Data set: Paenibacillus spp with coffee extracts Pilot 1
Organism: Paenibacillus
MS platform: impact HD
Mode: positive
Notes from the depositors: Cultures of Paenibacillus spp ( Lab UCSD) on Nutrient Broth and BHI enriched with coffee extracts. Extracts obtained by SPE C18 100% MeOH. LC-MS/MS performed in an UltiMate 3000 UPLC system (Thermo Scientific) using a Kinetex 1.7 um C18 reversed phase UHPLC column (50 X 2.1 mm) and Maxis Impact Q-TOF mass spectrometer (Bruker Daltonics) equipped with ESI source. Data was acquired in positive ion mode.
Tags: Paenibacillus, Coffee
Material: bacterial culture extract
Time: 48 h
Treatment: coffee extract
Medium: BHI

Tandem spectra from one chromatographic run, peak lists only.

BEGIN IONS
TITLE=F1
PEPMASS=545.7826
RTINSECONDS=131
70.0258 20
127.0564 49
129.0724 10
155.0549 72
156.0570 8
169.1086 8
171.0520 7
195.0650 15
203.0810 100
204.0846 11
242.0953 26
260.1071 65
261.1103 9
311.1685 10
366.6823 20
367.1850 11
402.2218 7
545.7817 10
END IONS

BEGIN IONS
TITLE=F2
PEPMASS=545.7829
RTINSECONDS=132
70.0257 24
110.0386 7
127.0565 49
129.0722 8
155.0550 66
169.1085 9
171.0515 7
195.0652 11
203.0812 100
204.0843 12
242.0955 25
260.1075 62
261.1103 10
311.1688 12
366.6830 19
367.1852 12
368.1931 8
545.7828 9
END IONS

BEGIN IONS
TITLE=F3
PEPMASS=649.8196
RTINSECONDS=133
217.0983 42
218.1017 4
235.1007 6
285.0871 10
314.1582 100
315.1609 18
363.1672 9
388.1600 19
388.6617 8
413.1524 12
436.6890 5
479.2349 6
493.2318 11
493.7332 7
573.3122 8
647.2758 7
647.3270 5
649.8179 12
END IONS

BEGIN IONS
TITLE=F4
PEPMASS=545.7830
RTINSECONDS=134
70.0257 22
127.0566 45
129.0727 11
155.0547 66
156.0559 8
169.1083 8
171.0523 9
195.0656 9
203.0812 100
204.0843 10
242.0956 25
260.1074 59
261.1108 10
311.1695 11
366.6833 19
367.1855 10
368.1937 7
545.7823 10
END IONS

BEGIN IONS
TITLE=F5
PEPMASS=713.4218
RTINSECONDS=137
70.0258 4
115.0549 5
129.0725 9
148.0336 5
198.1020 14
226.0994 88
227.1022 11
339.1915 33
340.1945 7
371.1832 7
389.1943 6
469.2250 10
486.2515 100
487.2548 27
488.2566 5
553.2953 5
585.3218 5
713.4208 72
END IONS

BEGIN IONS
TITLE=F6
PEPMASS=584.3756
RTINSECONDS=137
70.0259 11
115.0547 9
129.0723 20
136.0467 8
171.0518 9
197.1064 6
198.1021 18
226.0993 65
227.1018 10
242.1321 21
243.1165 18
244.1133 8
260.1439 18
336.1438 7
340.1753 16
357.2029 100
358.2060 23
584.3752 21
END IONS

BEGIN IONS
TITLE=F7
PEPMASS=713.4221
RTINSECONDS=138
70.0259 5
115.0547 6
129.0724 8
148.0332 5
198.1021 15
226.0996 90
227.1023 11
339.1918 33
340.1939 7
371.1835 7
389.1951 7
469.2246 11
486.2518 100
487.2546 27
488.2574 5
553.2957 9
585.3239 5
713.4211 69
END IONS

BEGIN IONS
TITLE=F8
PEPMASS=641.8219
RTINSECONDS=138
217.0983 43
218.1017 5
235.1004 10
266.1085 5
269.0909 22
314.1584 100
315.1614 18
363.1681 14
380.1621 17
380.6640 8
391.1649 5
397.1576 19
471.2374 5
485.2348 10
485.7357 6
573.3129 9
631.2781 6
641.8211 11
END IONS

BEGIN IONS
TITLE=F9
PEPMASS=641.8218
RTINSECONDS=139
217.0983 45
218.1011 5
235.1005 12
266.1082 6
269.0909 23
314.1583 100
315.1610 18
363.1674 15
380.1622 16
380.6635 8
391.1646 5
397.1573 19
471.2373 5
485.2350 9
485.7360 6
573.3122 8
631.2773 6
641.8212 12
END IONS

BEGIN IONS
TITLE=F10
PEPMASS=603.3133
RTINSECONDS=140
70.0256 5
136.0466 10
147.0489 18
169.1086 14
197.1064 19
227.0834 5
233.1094 8
244.1112 100
245.1141 14
261.1066 6
360.1815 4
407.1844 9
504.2409 5
603.3121 15
END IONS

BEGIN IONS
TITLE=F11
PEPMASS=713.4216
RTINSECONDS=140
70.0257 15
129.0724 14
155.0551 17
171.0519 10
198.1020 17
226.0993 98
227.1018 12
268.1133 15
286.1613 16
339.1909 34
456.2394 27
469.2247 11
486.2511 100
487.2542 28
553.2955 100
554.2982 31
711.3689 39
713.4200 66
END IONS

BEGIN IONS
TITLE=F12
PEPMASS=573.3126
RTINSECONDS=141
70.0256 7
112.0547 9
120.0496 7
155.0555 14
157.0819 9
169.0834 21
197.0813 18
217.1119 15
245.1108 9
314.1579 5
331.1494 6
413.2224 12
428.2070 9
459.2307 7
476.2567 12
556.2855 19
557.2882 7
573.3126 100
END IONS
